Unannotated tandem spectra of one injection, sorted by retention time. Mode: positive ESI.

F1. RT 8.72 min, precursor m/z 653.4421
175.1387 / 999
505.3314 / 963
117.0957 / 938
447.2978 / 755
389.2531 / 718
99.0861 / 661
133.0907 / 489
563.3751 / 462
115.0801 / 443
157.1260 / 437

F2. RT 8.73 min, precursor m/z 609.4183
175.1377 / 999
117.0964 / 807
447.2932 / 709
133.0914 / 583
89.0660 / 560
389.2509 / 520
606.7298 / 496
505.3332 / 427
419.2608 / 387
177.1151 / 379

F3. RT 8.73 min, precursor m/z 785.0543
117.0958 / 999
175.1381 / 779
505.3374 / 454
565.3591 / 432
157.1252 / 426
739.4823 / 424
681.4396 / 383
233.1784 / 376
447.2919 / 363
99.0854 / 354

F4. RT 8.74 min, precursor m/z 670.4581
670.4581 / 999
447.2938 / 73
389.2531 / 71
505.3363 / 61
117.0953 / 57
563.3784 / 52
175.1368 / 44
621.4199 / 35
331.2104 / 35
313.2017 / 30

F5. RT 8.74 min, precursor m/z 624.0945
622.0292 / 999
447.2915 / 750
117.0957 / 627
389.2552 / 595
133.0903 / 590
505.3359 / 525
175.1365 / 521
621.4178 / 499
563.3777 / 393
611.3618 / 359

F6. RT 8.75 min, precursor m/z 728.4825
728.4818 / 999
175.1369 / 63
117.0954 / 59
186.1264 / 45
447.2954 / 45
389.2548 / 39
447.2567 / 34
389.2141 / 32
621.3887 / 31
679.4298 / 30

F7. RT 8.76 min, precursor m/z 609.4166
447.2918 / 999
505.3347 / 914
389.2509 / 899
133.0916 / 824
175.1378 / 720
117.0941 / 703
393.2111 / 519
313.2019 / 485
567.3331 / 483
331.2092 / 482

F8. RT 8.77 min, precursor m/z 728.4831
728.4812 / 999
117.0958 / 66
175.1375 / 47
389.2491 / 43
447.2915 / 43
563.3392 / 34
186.1283 / 32
99.0858 / 32
679.4316 / 31
389.2197 / 31

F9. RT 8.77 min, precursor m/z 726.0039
117.0956 / 999
175.1367 / 666
447.2599 / 614
447.2908 / 547
505.2987 / 533
389.2504 / 497
505.3358 / 477
157.1075 / 445
389.2191 / 373
679.4200 / 361

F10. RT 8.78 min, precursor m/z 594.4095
117.0963 / 999
389.2534 / 904
447.2919 / 860
175.1369 / 595
505.3327 / 549
349.1871 / 526
563.3698 / 473
371.2434 / 454
331.2095 / 443
133.0909 / 419

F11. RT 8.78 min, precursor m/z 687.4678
133.0907 / 999
175.1362 / 689
117.0957 / 662
89.0657 / 409
684.4374 / 394
99.0853 / 347
177.1167 / 340
157.1271 / 333
683.4213 / 316
681.4432 / 302

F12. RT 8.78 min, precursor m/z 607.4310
117.0961 / 999
505.3361 / 818
447.2917 / 808
389.2532 / 805
175.1384 / 746
393.2134 / 544
411.2512 / 540
563.3732 / 508
605.3970 / 506
509.2924 / 446

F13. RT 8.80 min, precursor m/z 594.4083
447.2884 / 999
117.0956 / 961
505.3351 / 839
389.2516 / 791
175.1363 / 699
349.1847 / 612
563.3691 / 544
581.3519 / 541
523.3123 / 428
418.2599 / 398

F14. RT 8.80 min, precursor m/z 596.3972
596.3937 / 999
447.2901 / 165
389.2527 / 144
505.3309 / 113
117.0952 / 104
133.0916 / 88
563.3778 / 74
349.1873 / 62
175.1397 / 59
371.2438 / 55

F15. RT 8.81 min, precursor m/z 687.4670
117.0954 / 999
175.1372 / 757
133.0908 / 639
629.4170 / 514
505.3337 / 492
157.1274 / 459
684.4401 / 450
89.0649 / 432
177.1157 / 418
115.0799 / 383

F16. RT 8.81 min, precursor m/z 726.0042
722.4962 / 999
117.0955 / 459
175.1373 / 441
722.9973 / 414
186.1279 / 159
389.2519 / 150
723.4975 / 148
447.2592 / 147
699.4802 / 147
157.1272 / 146

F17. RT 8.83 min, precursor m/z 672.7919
670.4584 / 999
670.9612 / 714
669.4457 / 148
669.9539 / 87
117.0969 / 77
175.1390 / 69
89.0660 / 55
133.0907 / 55
669.7650 / 52
233.1795 / 40

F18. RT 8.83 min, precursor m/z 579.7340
389.2535 / 999
447.2932 / 977
117.0963 / 726
175.1373 / 679
563.3733 / 588
505.3385 / 537
87.0496 / 474
331.2122 / 454
537.3234 / 440
454.2870 / 370

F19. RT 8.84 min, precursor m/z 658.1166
133.0904 / 999
117.0963 / 927
175.1367 / 561
177.1178 / 471
655.4315 / 412
157.1281 / 377
435.2596 / 377
655.0979 / 357
144.0827 / 348
621.4202 / 341

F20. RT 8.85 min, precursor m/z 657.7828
117.0961 / 999
133.0911 / 966
115.0797 / 554
175.1387 / 534
89.0650 / 524
157.1264 / 520
654.4183 / 482
177.1163 / 460
87.0502 / 444
99.0854 / 424

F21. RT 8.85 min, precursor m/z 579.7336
389.2541 / 999
117.0971 / 981
175.1376 / 853
447.2951 / 804
505.3372 / 684
563.3762 / 548
331.2136 / 513
479.2880 / 394
313.2003 / 351
396.2425 / 344

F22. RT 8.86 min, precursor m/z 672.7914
670.4583 / 999
670.9598 / 577
669.4446 / 193
117.0964 / 132
669.9500 / 119
669.7746 / 112
133.0903 / 104
505.3364 / 96
447.2964 / 92
563.3798 / 81

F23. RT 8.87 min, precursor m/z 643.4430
117.0966 / 999
133.0901 / 727
175.1369 / 644
640.4166 / 626
115.0808 / 539
640.0842 / 482
99.0867 / 434
177.1186 / 394
233.1794 / 374
89.0645 / 361

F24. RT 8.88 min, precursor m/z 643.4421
117.0962 / 999
133.0907 / 992
99.0858 / 604
175.1364 / 590
177.1171 / 479
640.4141 / 475
447.2956 / 442
89.0656 / 437
157.1288 / 425
115.0813 / 421

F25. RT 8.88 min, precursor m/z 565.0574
447.2965 / 999
389.2534 / 887
371.2438 / 623
117.0948 / 592
377.2155 / 592
563.3787 / 568
313.1998 / 512
505.3358 / 500
175.1355 / 431
157.1081 / 378

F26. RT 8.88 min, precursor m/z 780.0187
780.0186 / 999
117.0956 / 69
175.1370 / 62
389.2540 / 61
447.2964 / 56
549.3260 / 50
665.4118 / 50
433.2444 / 44
505.3364 / 44
157.1091 / 43

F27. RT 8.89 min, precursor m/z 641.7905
117.0959 / 999
133.0913 / 929
177.1165 / 681
175.1375 / 630
89.0651 / 517
639.4002 / 473
157.1261 / 445
233.1799 / 389
621.4153 / 380
579.3785 / 374

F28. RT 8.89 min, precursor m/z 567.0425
567.0436 / 999
447.2969 / 120
505.3376 / 112
331.2130 / 82
389.2540 / 81
157.1254 / 79
175.1371 / 74
117.0951 / 63
313.2018 / 60
563.3776 / 59

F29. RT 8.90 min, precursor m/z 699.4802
699.4798 / 999
447.2958 / 80
505.3343 / 65
117.0962 / 63
389.2528 / 63
563.3794 / 58
175.1366 / 52
621.4185 / 51
679.4615 / 39
331.2122 / 31

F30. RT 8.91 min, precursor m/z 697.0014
117.0958 / 999
175.1376 / 994
505.3360 / 903
447.2949 / 899
563.3771 / 781
389.2543 / 741
233.1782 / 604
679.4601 / 560
621.4199 / 528
157.1093 / 456

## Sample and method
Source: Mus musculus
Instrument: impact
Method: LC-MS C18 positive ESI, maXis Impact
Health: Chagas disease (infected)
Extract: 50% methanol
Material: feces
Treatment: Trypanosoma cruzi infection (CL+Luc)
Latitude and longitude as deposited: 32.84 N, 117.26 W
Time: day 64 post-infection
Infection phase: post
